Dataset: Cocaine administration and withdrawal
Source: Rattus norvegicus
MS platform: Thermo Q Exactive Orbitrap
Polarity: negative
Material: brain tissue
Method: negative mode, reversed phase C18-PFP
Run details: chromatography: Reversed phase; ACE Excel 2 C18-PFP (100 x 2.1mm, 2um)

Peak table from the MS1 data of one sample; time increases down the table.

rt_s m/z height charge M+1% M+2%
244 157.3 4.5e5 - - -
244 156.3 6.7e4 - - -
244 355.2 8.3e4 1 23 5
246 509.3 1.3e5 1 29 6
247 487.3 9.4e5 1 27 5
247 243.2 2.5e5 1 4 -
247 975.4 1.1e5 1 52 15
247 997.4 6.8e4 1 50 17
247 444.2 4.9e4 - - -
248 283.2 1.4e5 1 18 4
250 444.3 8.1e4 1 28 -
251 393.3 1.1e5 1 25 11
253 446.3 3.8e4 1 34 9
255 395.3 4.5e4 1 23 -
258 549.4 3.9e4 1 32 13
264 285.2 3.5e5 1 17 2
267 471.3 7.4e4 1 27 -
267 444.3 4.6e4 1 39 -
267 309.2 4.3e4 1 28 18
271 471.3 1.2e5 1 23 6
272 333.2 1.7e5 1 22 -
276 157.1 5.8e4 1 13 -
277 335.2 6.1e4 1 22 -
278 239.2 7.4e4 1 13 -
279 293.2 5.6e5 1 19 3
279 377.0 4.3e4 1 31 -
280 333.3 6.3e4 1 22 -
280 311.3 5.6e5 1 21 3
280 155.2 5.6e4 - - -
281 243.2 1.8e5 1 14 2
281 305.1 6.1e4 1 22 -
283 335.1 3.9e4 1 19 8
284 422.3 4.2e4 1 25 -
286 320.2 4.3e4 1 18 -
288 380.0 1.1e5 1 28 -
288 382.0 6.1e4 1 20 20
289 406.2 1.1e5 1 25 7
289 422.3 6.0e4 1 28 14
292 213.2 4.4e4 1 13 -
292 999.8 4.2e4 - - -
292 313.3 3.4e5 1 20 3
292 541.3 1.1e5 1 26 10
292 277.2 6.4e4 1 16 -
292 156.2 4.4e4 - - -
293 394.2 2.5e5 1 22 7
293 361.3 4.6e4 1 25 -
293 397.3 4.2e4 1 29 -
294 190.2 6.2e6 1 11 1
294 189.4 1.5e6 - - -
294 241.2 6.8e5 1 17 3
294 188.4 1.7e5 - - -
294 215.1 1.2e5 1 13 3
296 171.1 4.9e4 1 14 -
296 297.2 3.8e4 1 17 14
297 422.3 8.1e4 1 21 7
299 412.9 1.1e5 1 14 -
299 514.4 6.2e4 1 32 -
299 497.3 4.1e4 1 40 24
300 401.3 4.9e4 1 25 -
300 379.3 2.1e6 1 22 8
300 241.2 3.2e5 1 18 -
300 243.2 1.6e5 1 15 -
300 781.4 1.3e5 1 42 23
300 758.8 7.7e4 - - -
300 445.0 6.0e4 - - -
301 407.3 6.7e5 1 26 5
301 491.1 6.7e4 1 27 -
301 837.6 5.4e4 1 62 -
301 809.5 4.6e4 1 43 -
302 223.2 8.2e4 1 15 -
302 279.2 4.9e4 - - -
302 299.0 3.8e4 1 23 -
302 227.2 4.3e4 1 19 -
303 243.2 1.6e6 1 15 2
303 327.1 4.6e4 - - -
304 221.1 1.7e6 1 14 -
304 316.1 4.4e4 - - -
304 269.2 2.2e5 1 18 -
304 197.2 1.2e5 1 15 -
304 267.1 4.3e4 1 25 -
304 194.1 4.3e4 - - -
305 277.1 5.4e5 1 16 -
305 255.2 1.0e5 1 21 -
305 462.8 4.7e4 1 16 -
306 249.2 2.1e5 1 18 -
307 315.3 3.9e4 - - -
307 271.2 6.3e5 1 18 3
307 241.2 1.6e5 1 17 -
308 317.1 2.5e5 1 21 15
308 659.3 1.2e5 1 32 -
308 681.4 5.5e4 1 45 -
308 295.2 1.5e5 1 23 -
308 635.3 5.0e5 1 25 7
308 657.3 1.7e5 1 34 -
310 223.2 2.0e6 1 18 1
310 391.4 1.0e5 1 26 10
310 247.2 8.7e6 1 18 2
310 363.3 5.3e5 1 22 9
310 211.2 2.4e5 1 14 -
310 292.9 8.5e4 1 18 -
310 428.9 3.8e4 - - -
310 199.1 1.1e6 1 12 2
310 297.3 4.9e5 - - -
311 661.2 3.7e5 1 28 7
311 683.3 1.6e5 1 22 -
311 330.3 7.0e4 - - -
311 285.3 8.6e4 - - -
312 445.2 6.9e4 1 37 19
312 397.2 9.6e4 - - -
313 400.0 7.1e4 - - -
313 265.2 8.3e4 - - -
313 286.2 7.9e4 1 31 -
314 225.2 5.2e6 1 15 2
314 398.4 2.8e5 - - -
314 380.9 5.0e4 1 33 -
314 357.0 4.8e4 - - -
314 281.3 9.4e5 1 23 -
314 298.3 9.7e4 - - -
314 501.2 7.2e4 1 38 16
314 498.3 7.0e4 - - -
314 273.1 6.9e4 - - -
314 339.4 5.5e4 - - -
314 605.0 5.2e4 - - -
314 861.5 5.2e4 - - -
314 475.3 4.6e4 1 30 18
314 249.2 1.2e7 1 16 2
314 498.9 2.2e5 1 34 -
314 294.8 1.1e5 1 29 -
314 354.2 7.6e4 - - -
314 237.2 6.9e4 1 21 -
314 474.6 5.3e4 - - -
315 213.2 1.2e7 1 12 1
315 299.3 1.9e6 1 18 3
315 427.1 1.0e5 1 43 23
315 591.4 8.2e4 1 31 -
315 258.9 7.4e4 - - -
315 321.2 4.1e4 - - -
315 441.3 4.0e4 - - -
315 426.4 4.0e4 - - -
315 354.9 3.0e5 1 25 -
315 385.0 5.6e4 1 27 -
315 874.7 4.7e4 - - -
316 398.9 4.0e5 - - -
316 233.2 4.5e4 - - -
316 275.3 2.3e6 1 21 3
317 251.2 2.5e6 1 16 -
317 311.2 6.5e5 1 19 8
317 395.0 7.2e4 1 21 -
317 239.3 9.1e5 1 16 -
317 291.3 5.5e4 - - -
317 889.3 4.4e4 - - -
317 542.3 4.1e4 - - -
317 617.3 5.6e5 1 37 -
317 518.2 4.5e4 1 37 -
317 951.1 4.2e4 1 68 -
317 421.4 4.0e4 - - -
318 254.4 2.2e6 1 19 3
318 593.3 7.0e5 1 34 -
318 914.3 5.5e4 1 36 -
318 494.3 6.1e4 - - -
318 615.2 3.8e4 - - -
319 227.2 8.2e6 1 16 2
319 494.1 1.2e5 1 28 -
319 273.1 6.2e4 - - -
319 660.3 5.8e4 - - -
319 301.2 1.6e7 1 20 2
319 569.3 5.3e5 1 30 8
319 504.9 9.0e4 - - -
319 528.9 5.7e4 - - -
319 901.3 5.3e4 - - -
319 385.1 4.7e4 - - -
319 889.9 4.0e4 - - -
319 277.2 1.2e7 1 20 2
319 578.7 4.4e5 1 35 5
319 554.8 1.9e5 - - -
319 322.9 1.1e5 - - -
319 577.4 4.8e4 - - -
319 556.3 4.3e4 - - -
319 661.5 4.3e4 - - -
320 265.4 1.3e5 1 19 -
320 325.2 6.9e5 1 22 -
320 530.7 4.2e5 1 12 -
320 650.6 4.8e4 1 33 -
320 293.4 4.5e4 - - -
320 415.3 4.0e4 - - -
320 864.4 3.8e4 - - -
320 253.3 6.4e7 1 17 2
320 506.9 8.4e6 1 20 -
320 298.8 7.7e5 1 24 -
320 365.4 1.1e5 - - -
320 612.4 7.1e4 - - -
320 366.2 6.3e4 - - -
320 585.2 4.5e4 - - -
320 351.1 4.3e4 - - -
320 510.2 4.1e4 - - -
321 619.3 1.2e6 1 27 8
321 520.3 1.1e5 - - -
321 496.0 6.0e4 - - -
321 700.1 4.1e4 1 41 -
321 241.3 2.4e6 1 16 2
321 595.4 1.8e6 1 31 7
321 861.0 6.3e4 - - -
322 876.3 8.9e4 - - -
322 235.2 5.2e4 - - -
322 857.6 2.1e5 - - -
322 327.2 1.7e6 1 25 -
322 687.7 4.2e4 - - -
323 303.3 1.7e7 1 22 3
323 582.8 1.1e6 1 34 -
323 481.3 7.1e5 1 35 -
323 607.8 2.9e5 1 7 -
323 634.7 7.1e4 1 64 18
323 387.1 6.2e4 1 14 -
323 279.3 3.0e7 1 20 2
323 558.9 1.7e6 - - -
323 558.1 4.8e5 - - -
323 324.9 3.4e5 - - -
323 339.3 2.6e5 1 32 11
323 638.3 1.7e5 1 16 -
323 326.0 1.3e5 - - -
323 876.9 5.6e4 - - -
323 760.5 5.2e4 1 56 -
323 939.3 4.6e4 - - -
324 858.6 1.2e5 - - -
324 621.3 9.4e4 1 26 8
324 267.3 3.5e6 1 18 2
324 291.3 6.3e4 - - -
324 221.1 1.3e5 1 13 -
324 571.4 5.5e4 - - -
324 608.6 5.1e4 1 38 -
325 329.3 6.1e6 1 22 -
325 351.3 2.5e5 1 31 -
325 861.3 8.6e4 - - -
325 381.2 6.2e4 - - -
325 374.9 4.9e4 - - -
325 660.9 4.0e4 - - -
325 286.5 1.2e5 - - -
325 584.7 5.5e4 - - -
325 522.2 7.1e5 1 19 5
325 586.9 1.2e5 - - -
325 902.4 9.6e4 - - -
325 315.1 7.5e4 - - -
325 873.7 6.9e4 - - -
325 887.3 4.9e4 - - -
325 659.3 4.9e4 - - -
325 716.7 4.1e4 - - -
325 637.3 4.0e4 1 39 -
325 285.4 3.9e4 - - -
326 255.2 8.0e7 1 18 2
326 305.3 4.7e6 1 24 2
326 510.4 2.7e6 - - -
326 300.9 9.3e5 1 20 -
326 560.9 4.0e5 - - -
326 940.0 1.1e5 - - -
326 880.5 1.1e5 1 53 -
326 544.4 1.1e5 1 20 -
326 346.4 9.8e4 - - -
326 499.2 6.5e4 - - -
326 415.1 6.3e4 1 39 -
326 915.4 4.7e4 - - -
326 702.3 4.1e4 - - -
326 510.9 1.2e7 1 27 5
326 509.7 1.1e6 - - -
326 597.4 2.8e5 1 24 -
326 300.3 1.6e5 - - -
326 607.1 7.1e4 - - -
326 836.6 5.4e4 1 62 -
326 700.9 5.3e4 - - -
326 533.5 5.1e4 - - -
326 668.5 4.5e4 - - -
326 588.4 4.1e4 - - -
327 293.3 1.4e5 1 19 -
327 353.1 8.0e4 - - -
327 863.3 6.5e4 - - -
327 878.3 6.3e4 - - -
327 773.8 4.0e4 - - -
327 473.4 1.7e6 1 35 7
327 446.5 4.7e4 - - -
327 536.9 5.5e5 1 28 -
327 498.4 2.7e5 - - -
327 267.3 1.9e5 - - -
327 534.8 1.1e5 - - -
327 759.7 6.3e4 - - -
327 890.2 5.5e4 - - -
327 860.0 5.3e4 - - -
327 365.3 5.2e4 - - -
327 728.3 3.9e4 - - -
327 439.2 3.9e4 - - -
328 281.2 8.3e7 1 18 2
328 562.9 1.1e7 1 23 7
328 561.7 1.1e6 - - -
328 326.9 8.8e5 1 29 -
328 326.3 1.9e5 - - -
328 586.4 1.1e5 - - -
328 831.4 9.1e4 - - -
328 450.2 7.6e4 - - -
328 633.4 6.2e4 - - -
328 393.8 5.8e4 - - -
328 898.1 4.4e4 - - -
328 374.3 4.1e4 - - -
328 585.6 1.1e5 - - -
328 614.3 9.1e4 - - -
328 612.6 8.7e4 - - -
328 379.1 6.9e4 - - -
328 627.4 4.7e4 - - -
328 900.2 4.6e4 - - -
328 912.3 4.4e4 - - -
328 628.2 4.1e4 - - -
328 392.8 4.0e4 - - -
329 562.2 1.4e6 - - -
329 640.4 2.5e5 1 39 6
329 551.0 1.6e5 1 28 17
329 550.3 5.5e4 - - -
329 667.4 5.3e4 - - -
329 726.9 4.5e4 - - -
329 938.8 4.4e4 - - -
329 911.7 3.8e4 - - -
329 331.3 2.0e6 1 23 -
329 248.2 1.8e5 1 15 -
329 315.1 4.2e4 - - -
330 302.4 7.4e4 - - -
330 901.3 7.4e4 - - -
330 833.5 3.9e5 1 51 20
330 861.3 8.5e4 - - -
331 205.2 8.7e5 1 15 2
331 450.3 2.7e5 1 21 6
331 319.4 5.2e4 - - -
331 897.7 4.3e4 - - -
331 269.3 3.7e6 1 17 2
331 307.3 4.4e5 1 18 3
331 855.3 5.5e4 1 40 -
331 476.3 9.3e4 1 28 -
331 889.0 7.7e4 - - -
331 646.6 5.2e4 - - -
332 832.9 8.4e4 - - -
332 645.6 7.6e4 - - -
332 357.4 4.7e4 1 32 -
332 855.1 3.9e4 1 57 -
333 295.3 4.2e5 1 21 -
333 500.3 1.5e5 1 24 6
333 862.3 1.1e5 - - -
333 889.3 7.1e4 - - -
334 476.3 4.8e5 1 31 6
334 394.4 3.8e4 - - -
334 316.5 5.2e5 - - -
334 559.7 1.2e5 - - -
334 634.9 7.4e4 - - -
334 650.6 4.7e4 - - -
335 318.5 2.1e7 1 19 2
335 317.6 4.7e6 - - -
335 316.7 7.0e5 - - -
335 637.5 5.7e5 1 39 4
335 636.7 3.1e5 - - -
335 364.2 2.9e5 1 29 -
335 648.7 7.4e4 1 50 -
335 616.1 6.9e4 - - -
335 717.6 5.5e4 1 50 -
335 875.3 2.0e5 - - -
335 602.2 1.9e5 - - -
335 603.1 1.5e5 - - -
335 315.6 6.2e4 - - -
336 333.4 1.1e5 - - -
336 353.4 1.0e5 1 35 11
336 850.5 4.6e4 - - -
336 283.3 3.2e7 1 20 2
337 566.9 2.2e6 1 33 7
337 329.0 4.4e5 1 24 -
337 565.9 2.1e5 - - -
337 615.3 7.7e4 1 52 -
337 381.1 4.7e4 - - -
337 630.1 4.1e4 - - -
337 367.0 3.9e4 - - -
337 760.7 4.5e4 - - -
337 877.1 4.1e4 - - -
339 309.3 3.6e5 1 22 -
339 345.3 2.6e5 - - -
339 883.5 6.9e4 - - -
339 901.3 5.9e4 - - -
339 478.3 2.1e5 1 27 -
339 363.2 4.1e4 - - -
339 890.3 4.5e4 - - -
340 568.0 8.5e4 1 22 -
340 554.1 8.4e4 1 40 10
340 452.4 8.1e4 1 24 -
340 796.2 5.1e4 - - -
343 478.3 1.0e6 1 24 4
343 957.1 4.6e4 1 68 -
344 297.3 2.0e5 1 20 22
344 561.8 7.3e4 1 36 -
344 604.1 6.0e4 1 23 16
344 584.0 5.0e4 1 31 -
344 618.0 4.9e4 1 46 -
346 580.1 1.0e5 1 35 9
346 594.0 1.0e5 1 36 -
346 389.2 2.3e5 1 23 6
346 859.6 1.7e5 1 54 -
346 301.3 7.1e4 1 24 -
346 418.5 3.8e4 - - -
349 277.3 2.3e5 1 20 -
349 365.2 7.5e4 1 20 -
